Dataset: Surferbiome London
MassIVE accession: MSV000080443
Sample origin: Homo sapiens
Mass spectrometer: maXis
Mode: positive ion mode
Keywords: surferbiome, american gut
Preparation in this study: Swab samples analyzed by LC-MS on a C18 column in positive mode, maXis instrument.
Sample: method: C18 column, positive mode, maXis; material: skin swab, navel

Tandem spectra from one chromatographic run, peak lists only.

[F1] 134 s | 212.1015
[92.8872,21]
[94.9175,22]
[105.0344,260]
[105.0547,36]
[106.0388,21]
[149.0616,999]
[150.0660,141]
[151.0654,24]
[155.9752,20]
[173.0811,24]
[197.1281,23]

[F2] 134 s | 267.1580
[84.9616,171]
[115.0825,114]
[121.1069,198]
[125.0589,175]
[128.9682,152]
[149.0648,201]
[157.1342,87]
[160.9926,160]
[161.1111,258]
[167.1158,235]
[167.1337,156]
[203.0158,228]
[207.1320,198]
[208.9154,289]
[209.1254,163]
[216.9969,125]
[219.9970,220]
[232.2063,289]
[233.0582,186]
[243.0843,270]
[249.1467,106]
[251.0329,167]
[251.1683,213]
[252.0544,205]
[254.1384,76]
[265.0110,53]
[267.1568,999]

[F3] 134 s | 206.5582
[75.9465,328]
[86.8854,44]
[105.0339,999]
[111.0811,532]
[149.0963,372]
[160.9957,314]
[162.9812,248]
[178.9999,401]
[189.1255,547]
[195.0489,970]
[197.0119,474]
[205.0317,394]

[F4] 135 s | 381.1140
[91.0590,723]
[159.0438,723]
[171.0628,536]
[178.9941,420]
[181.0788,999]
[195.1292,912]
[206.0748,723]
[207.1807,593]
[215.0627,752]
[234.0851,810]
[235.1416,694]
[247.0582,521]
[251.1652,955]
[265.1017,593]
[269.0324,651]
[276.2072,449]
[281.0283,87]
[282.0790,984]
[285.0616,825]
[292.6904,289]
[296.0977,825]
[337.0915,231]
[339.2190,738]
[341.0704,796]
[347.0659,203]
[353.0987,87]
[356.9454,579]
[360.7524,564]
[365.2860,694]
[379.1263,492]
[379.2115,637]

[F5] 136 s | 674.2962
[150.0663,164]
[150.0858,186]
[163.0763,999]
[165.0789,179]
[239.2101,193]
[267.0601,179]
[273.0150,179]
[275.0289,171]
[275.1476,237]
[285.0682,179]
[310.0921,190]
[315.1316,179]
[333.1649,171]
[335.2326,197]
[337.1017,186]
[343.1529,871]
[343.2361,215]
[354.9688,175]
[360.1784,314]
[361.1962,179]
[365.1426,361]
[365.2175,204]
[366.1451,197]
[374.6534,248]
[389.1036,175]
[394.9799,179]
[399.1113,292]
[407.0533,237]
[444.9465,295]
[466.5499,248]
[483.0262,237]
[495.1375,200]
[513.1149,164]
[552.5986,164]
[613.1053,182]
[637.1248,168]

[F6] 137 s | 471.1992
[132.1012,225]
[141.0213,108]
[160.9898,196]
[198.0219,183]
[204.1841,121]
[217.2221,308]
[228.1375,229]
[229.1144,117]
[232.7879,158]
[233.0775,891]
[234.0482,121]
[234.0774,179]
[245.0746,175]
[255.1214,216]
[261.1123,999]
[261.1576,254]
[262.1145,758]
[262.1416,129]
[263.1209,250]
[263.1531,150]
[267.0435,158]
[267.2547,250]
[280.0623,196]
[309.0565,112]
[314.0071,137]
[315.0436,266]
[322.0827,246]
[330.0477,191]
[337.0290,117]
[349.0161,154]
[368.6785,150]
[407.0648,246]
[419.1451,208]
[435.1632,291]
[469.1291,154]
[469.1592,179]

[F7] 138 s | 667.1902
[209.0760,190]
[213.0469,166]
[249.0553,158]
[289.9519,190]
[303.0126,178]
[311.0236,146]
[335.1958,202]
[337.1108,437]
[349.1943,178]
[351.1382,166]
[352.2284,226]
[353.0786,999]
[354.0829,206]
[355.0830,166]
[355.1743,186]
[355.2830,263]
[372.9389,170]
[392.9633,230]
[400.0287,222]
[403.1958,146]
[408.0561,235]
[412.1219,239]
[415.0083,222]
[420.0776,235]
[420.9825,194]
[423.1389,194]
[429.9457,150]
[432.1124,328]
[506.1227,263]
[507.2683,259]
[510.6182,303]
[514.1685,142]
[551.0897,142]
[553.2150,206]
[589.1509,170]
[607.2955,230]

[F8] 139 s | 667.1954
[267.0604,201]
[277.0696,143]
[282.9740,146]
[286.0655,110]
[331.0669,189]
[337.1068,256]
[341.0992,171]
[349.1646,107]
[350.2017,183]
[351.2068,119]
[353.0768,999]
[354.0802,375]
[355.0919,107]
[361.9610,158]
[380.7997,110]
[392.0574,143]
[399.0710,146]
[399.4921,195]
[410.9524,122]
[416.0699,143]
[422.9098,152]
[427.0816,128]
[453.1051,195]
[459.1294,110]
[485.5321,168]
[504.0854,137]
[505.3091,152]
[507.5682,195]
[511.5304,146]
[521.0378,161]
[525.1846,189]
[536.1105,122]
[538.1284,165]
[541.1715,113]
[558.2620,134]
[575.2223,113]

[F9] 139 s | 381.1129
[105.0392,373]
[163.0824,403]
[173.0965,385]
[183.0968,120]
[185.0116,355]
[225.2045,78]
[233.0851,421]
[234.0816,295]
[239.2344,289]
[250.0790,150]
[261.1126,313]
[282.0719,355]
[286.1798,307]
[291.1140,253]
[301.1020,265]
[303.9337,120]
[313.2044,283]
[319.1533,331]
[329.1562,319]
[331.2188,349]
[332.8307,331]
[337.1859,385]
[363.1988,337]
[363.3002,259]
[379.1451,265]
[379.2379,343]
[381.1136,999]

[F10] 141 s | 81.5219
[79.0193,999]

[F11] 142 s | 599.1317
[163.0802,310]
[190.9037,304]
[229.0393,242]
[248.0995,254]
[261.0229,248]
[267.0534,267]
[281.0147,248]
[281.1480,261]
[282.2157,304]
[283.1494,391]
[287.1292,248]
[303.0474,261]
[320.9494,304]
[332.1495,248]
[335.0832,397]
[337.1082,410]
[347.2730,360]
[365.1299,273]
[380.0129,254]
[389.0485,478]
[389.2367,316]
[390.0477,571]
[391.0629,298]
[407.0567,999]
[407.1427,298]
[409.0542,509]
[429.0932,267]
[429.1467,248]
[437.0399,279]
[438.0753,248]
[460.0587,391]
[504.9610,348]
[563.1582,273]
[563.2993,273]
[597.2755,292]
[599.1376,248]

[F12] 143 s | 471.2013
[115.1187,161]
[149.0575,108]
[181.0853,143]
[225.1005,106]
[225.1542,86]
[233.0816,717]
[234.0820,88]
[235.0867,121]
[259.0933,113]
[261.1109,999]
[262.1150,289]
[263.7149,93]
[265.1404,176]
[267.1506,141]
[269.1563,106]
[277.0965,166]
[285.0649,116]
[291.1212,88]
[307.0089,131]
[311.1292,83]
[313.0658,111]
[315.0652,174]
[327.1618,106]
[331.0421,96]
[337.1050,249]
[357.1519,111]
[407.0614,86]
[409.0370,86]
[410.1112,118]
[410.1675,164]
[423.1681,88]
[433.0598,133]
[433.1880,136]
[434.0781,96]
[455.1052,88]
[469.2161,88]

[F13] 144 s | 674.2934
[149.0625,440]
[150.0664,218]
[163.0785,999]
[202.0228,198]
[205.0715,178]
[306.0345,214]
[313.1768,159]
[315.1247,297]
[332.8856,182]
[337.1036,369]
[343.1557,615]
[344.1649,194]
[344.1943,250]
[346.1628,166]
[351.0211,194]
[353.0800,190]
[360.2466,297]
[361.1740,266]
[365.1372,186]
[365.1931,190]
[373.0815,182]
[386.1722,258]
[422.1545,210]
[429.0771,178]
[451.0390,194]
[470.1033,246]
[473.1598,218]
[476.2262,174]
[504.6666,190]
[511.1042,163]
[519.0625,174]
[528.9597,170]
[559.5458,234]
[570.4512,242]
[578.0300,182]
[626.7061,182]

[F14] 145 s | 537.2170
[115.1102,240]
[136.0776,274]
[143.1041,228]
[149.0623,240]
[178.1175,169]
[179.0101,223]
[191.1868,232]
[197.7817,185]
[198.0502,198]
[207.0347,190]
[218.9838,223]
[219.1633,185]
[225.1094,173]
[243.0575,240]
[265.1340,215]
[267.0588,236]
[283.1551,190]
[285.1018,202]
[301.1508,198]
[302.1451,228]
[317.1327,169]
[325.1406,261]
[337.1075,999]
[339.0396,219]
[343.0189,211]
[349.6816,266]
[353.0763,358]
[356.3109,215]
[365.1302,173]
[372.0800,228]
[379.0218,303]
[386.1136,173]
[442.2712,232]
[475.1206,228]
[493.0034,245]
[499.1665,177]

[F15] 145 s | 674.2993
[105.0312,218]
[149.0623,609]
[150.0605,320]
[163.0780,999]
[164.0895,243]
[165.0254,238]
[201.0717,203]
[233.0737,243]
[261.1034,249]
[267.0569,238]
[279.0821,355]
[307.0124,228]
[315.1283,827]
[315.1605,284]
[316.1234,264]
[320.8998,218]
[332.1497,249]
[337.1041,603]
[338.1032,274]
[343.1515,385]
[358.1406,446]
[360.0957,259]
[360.1876,431]
[361.1943,213]
[363.2032,299]
[365.1444,284]
[365.1948,289]
[417.0849,223]
[427.2014,264]
[440.1042,249]
[464.9712,274]
[486.5190,249]
[489.0478,213]
[491.1910,320]
[531.0969,340]
[650.0804,243]

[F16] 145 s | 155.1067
[74.9329,358]
[79.9263,273]
[89.0367,452]
[93.0750,63]
[95.0877,394]
[96.0913,363]
[97.0645,305]
[99.0795,315]
[105.0343,310]
[105.0495,315]
[106.0379,110]
[109.1019,347]
[113.0633,247]
[124.8455,247]
[127.0249,147]
[129.0923,147]
[135.8851,237]
[137.0601,279]
[139.1111,284]
[140.0058,289]
[140.0481,315]
[145.0173,237]
[145.0630,326]
[155.1091,999]

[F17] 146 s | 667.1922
[160.9849,291]
[163.0800,198]
[261.1032,165]
[265.0205,158]
[267.0567,180]
[283.1315,180]
[323.1434,180]
[337.1061,262]
[338.1041,169]
[342.9708,165]
[351.1848,176]
[352.1167,198]
[353.0805,999]
[353.1377,140]
[353.2030,144]
[354.0839,359]
[355.0770,172]
[355.1484,140]
[356.2769,205]
[357.1892,162]
[365.1262,338]
[375.0651,180]
[381.1376,226]
[385.9689,151]
[401.9995,129]
[407.0572,162]
[412.9943,162]
[417.1049,162]
[434.7946,129]
[457.1300,198]
[489.9359,155]
[551.0435,158]
[585.1486,212]
[624.1008,122]
[633.3118,205]
[660.9461,151]

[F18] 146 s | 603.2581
[160.9924,624]
[164.9946,410]
[223.0917,500]
[249.0430,401]
[261.1167,375]
[267.0470,410]
[277.0004,616]
[288.0597,375]
[293.0474,508]
[293.1256,589]
[299.9169,446]
[302.9817,446]
[306.0273,482]
[315.0050,428]
[317.0370,571]
[337.1065,803]
[338.1030,937]
[353.0760,366]
[365.0844,473]
[365.1371,794]
[366.1390,767]
[367.1376,455]
[373.0758,419]
[389.0329,490]
[389.0603,375]
[392.0696,526]
[409.0581,999]
[409.1454,366]
[410.0521,366]
[434.0778,392]
[435.1594,366]
[444.0117,437]
[484.2457,392]
[541.1720,410]
[565.0701,375]
[565.2354,401]

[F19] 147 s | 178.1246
[97.1067,614]
[118.9507,541]
[119.0483,481]
[128.9544,602]
[136.0727,457]
[142.0986,626]
[148.9699,481]
[155.9806,975]
[161.0932,578]
[163.1129,505]
[173.0547,470]
[178.1240,999]

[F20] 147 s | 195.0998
[89.0592,423]
[109.1036,519]
[133.0336,586]
[133.0841,595]
[134.0697,557]
[135.0405,682]
[149.0961,346]
[153.0936,653]
[154.9735,317]
[159.1237,673]
[160.9847,394]
[167.0718,576]
[176.1331,576]
[177.1741,548]
[179.1056,471]
[182.1083,480]
[185.0386,749]
[193.2480,663]
[195.0967,999]

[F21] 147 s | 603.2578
[161.0907,179]
[163.0824,179]
[241.1476,175]
[256.0398,158]
[261.1086,292]
[262.1126,207]
[284.9705,252]
[289.0792,179]
[291.1310,227]
[293.1288,183]
[295.0959,154]
[315.1176,272]
[321.1344,203]
[334.0939,284]
[337.1056,357]
[343.1546,211]
[348.9975,203]
[353.0869,240]
[353.1953,215]
[365.1345,999]
[365.2170,183]
[371.0832,179]
[383.9794,175]
[391.0471,199]
[393.1169,211]
[394.0674,248]
[407.0592,296]
[408.0721,187]
[409.0629,451]
[410.2636,187]
[411.0410,191]
[434.0898,211]
[444.0909,219]
[445.0969,183]
[446.8937,179]
[569.2166,183]

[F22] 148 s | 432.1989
[116.0733,444]
[118.0894,202]
[215.0157,248]
[221.0771,333]
[223.0960,340]
[225.0435,346]
[225.1151,261]
[233.0772,999]
[233.1037,627]
[234.0847,340]
[234.1212,340]
[235.8490,189]
[243.0901,222]
[261.1030,150]
[271.0148,359]
[274.0964,548]
[275.1176,333]
[280.9412,202]
[282.0886,561]
[290.1821,255]
[307.0050,313]
[313.0251,307]
[313.1411,379]
[334.0976,294]
[337.1129,274]
[345.9959,261]
[365.1487,261]
[371.0947,307]
[371.1827,261]
[373.1078,385]
[376.2592,255]
[377.0887,202]
[387.0668,183]
[397.1474,346]
[415.2553,300]
[416.1429,255]

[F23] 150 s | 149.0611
[84.9651,17]
[95.1305,25]
[105.0345,167]
[105.8537,5]
[106.0356,25]
[106.0521,21]
[131.9271,27]
[132.0082,17]
[134.0052,20]
[139.0734,22]
[141.0732,22]
[149.0606,999]

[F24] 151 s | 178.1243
[91.0550,285]
[119.0461,246]
[120.0524,319]
[120.9252,188]
[131.9718,222]
[132.0038,309]
[141.0944,285]
[142.9897,198]
[157.0467,208]
[159.1061,251]
[160.9998,294]
[167.0820,232]
[178.1216,999]

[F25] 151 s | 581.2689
[149.0572,140]
[197.0523,162]
[225.1120,198]
[229.0812,147]
[252.7297,187]
[256.1574,216]
[263.1111,183]
[265.1424,288]
[266.1476,162]
[267.1249,176]
[267.1570,873]
[268.1262,320]
[268.1653,219]
[269.1232,158]
[323.9797,151]
[329.1309,187]
[334.9773,140]
[337.1058,999]
[338.1024,385]
[344.9797,190]
[346.9875,201]
[347.2319,158]
[359.1375,176]
[366.1406,158]
[372.1100,147]
[409.1126,165]
[421.1537,144]
[423.1468,165]
[429.1298,147]
[437.0797,155]
[466.1155,198]
[487.0838,162]
[538.2480,155]
[539.5078,162]
[542.2632,155]
[546.0796,140]

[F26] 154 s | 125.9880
[84.9606,999]
[89.9376,396]
[97.0089,320]
[97.1030,509]
[99.0222,594]
[108.9875,566]
[109.0291,500]
[125.9902,509]

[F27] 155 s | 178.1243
[81.8751,26]
[119.0548,252]
[137.0554,139]
[137.0740,152]
[137.0950,200]
[161.0605,156]
[168.0857,287]
[171.0184,122]
[178.1226,999]

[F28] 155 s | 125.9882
[78.0360,406]
[83.0539,338]
[84.9597,999]
[102.9755,443]
[109.1015,376]
[123.0528,473]

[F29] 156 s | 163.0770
[105.0341,999]
[106.0400,201]
[127.0765,281]
[131.0579,214]
[145.0151,97]
[163.0773,894]

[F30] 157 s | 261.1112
[99.0795,63]
[101.0681,62]
[105.0373,67]
[115.0825,66]
[127.0743,69]
[127.1124,66]
[137.0974,72]
[145.0128,68]
[147.0788,103]
[151.1055,50]
[169.0873,42]
[183.0991,58]
[183.1374,37]
[185.1134,61]
[205.0772,82]
[207.1425,143]
[209.0532,69]
[209.1557,201]
[210.0662,83]
[217.9906,68]
[219.1044,66]
[221.8761,73]
[222.9611,57]
[225.1499,100]
[227.1707,63]
[233.0005,45]
[233.0733,86]
[235.0501,40]
[235.0836,102]
[235.1080,41]
[240.0132,37]
[243.2330,76]
[245.1432,72]
[246.8894,53]
[248.1592,86]
[261.1108,999]

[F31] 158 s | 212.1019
[90.8599,23]
[93.9362,29]
[105.0344,445]
[109.0705,22]
[113.9783,21]
[123.0441,37]
[123.1146,30]
[137.1021,23]
[148.8700,26]
[148.9361,27]
[149.0318,22]
[149.0616,999]
[149.9909,27]
[150.0642,133]
[153.0962,24]
[155.1173,23]
[161.0985,31]
[165.1326,23]
[171.0966,21]
[175.1480,24]
[195.0375,26]
[195.1065,41]

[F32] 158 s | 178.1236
[91.0513,98]
[101.0961,113]
[119.0831,158]
[132.0063,127]
[137.0579,135]
[147.0451,186]
[149.0939,155]
[160.0908,138]
[178.1240,999]

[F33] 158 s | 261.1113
[77.0749,69]
[105.0336,67]
[148.1655,20]
[149.0937,35]
[151.0732,65]
[161.0630,42]
[163.1155,40]
[165.1197,56]
[166.9845,58]
[169.0329,43]
[169.1234,36]
[179.0019,59]
[183.1399,43]
[189.1279,35]
[203.0098,30]
[203.1118,52]
[207.1366,55]
[209.1508,50]
[221.0801,58]
[225.1441,108]
[227.1658,138]
[227.1941,60]
[228.1736,38]
[228.8197,45]
[236.9999,40]
[239.1577,63]
[243.1646,62]
[243.1956,29]
[243.2328,60]
[246.1557,43]
[247.8052,39]
[257.0364,37]
[261.1109,999]

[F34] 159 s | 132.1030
[86.0985,861]
[86.8834,120]
[87.1003,219]
[97.0636,205]
[100.0375,236]
[113.0612,192]
[113.9634,268]
[132.1015,999]

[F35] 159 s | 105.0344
[81.0355,261]
[81.3543,208]
[93.7570,136]
[99.1705,294]
[105.0350,999]

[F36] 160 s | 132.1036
[86.0975,662]
[103.0966,221]
[112.1205,162]
[113.0634,159]
[132.1035,999]

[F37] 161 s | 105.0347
[101.0082,203]
[101.2080,186]
[102.5504,21]
[105.0348,999]

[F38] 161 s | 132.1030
[86.0981,441]
[113.9634,233]
[132.1036,999]

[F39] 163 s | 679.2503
[164.0842,43]
[179.1668,37]
[187.0342,26]
[267.1345,30]
[274.9791,38]
[283.1212,28]
[305.8567,28]
[337.1047,587]
[338.1081,119]
[338.1722,42]
[339.1104,74]
[343.1473,30]
[353.1990,43]
[361.9460,32]
[365.1358,999]
[365.1787,53]
[366.1380,243]
[366.1979,28]
[367.1466,56]
[368.1825,30]
[372.3058,26]
[373.1270,42]
[387.0707,40]
[394.0911,42]
[400.1838,31]
[405.0220,32]
[415.1136,29]
[418.9294,30]
[419.0719,35]
[427.2091,28]
[428.9447,27]
[477.1804,35]
[479.1669,25]
[567.2312,36]
[570.0042,27]
[619.1490,30]

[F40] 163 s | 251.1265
[85.0623,984]
[90.9773,876]
[107.0844,722]
[117.0892,661]
[136.0751,722]
[141.0945,907]
[143.0778,630]
[147.1028,569]
[149.0621,569]
[149.1350,999]
[151.1298,676]
[175.0779,722]
[175.1136,753]
[183.1049,707]
[191.1426,784]
[196.9771,523]
[209.0846,814]
[217.1225,692]
[220.0792,768]
[221.2279,523]
[233.0154,615]
[233.1095,799]
[234.9554,861]
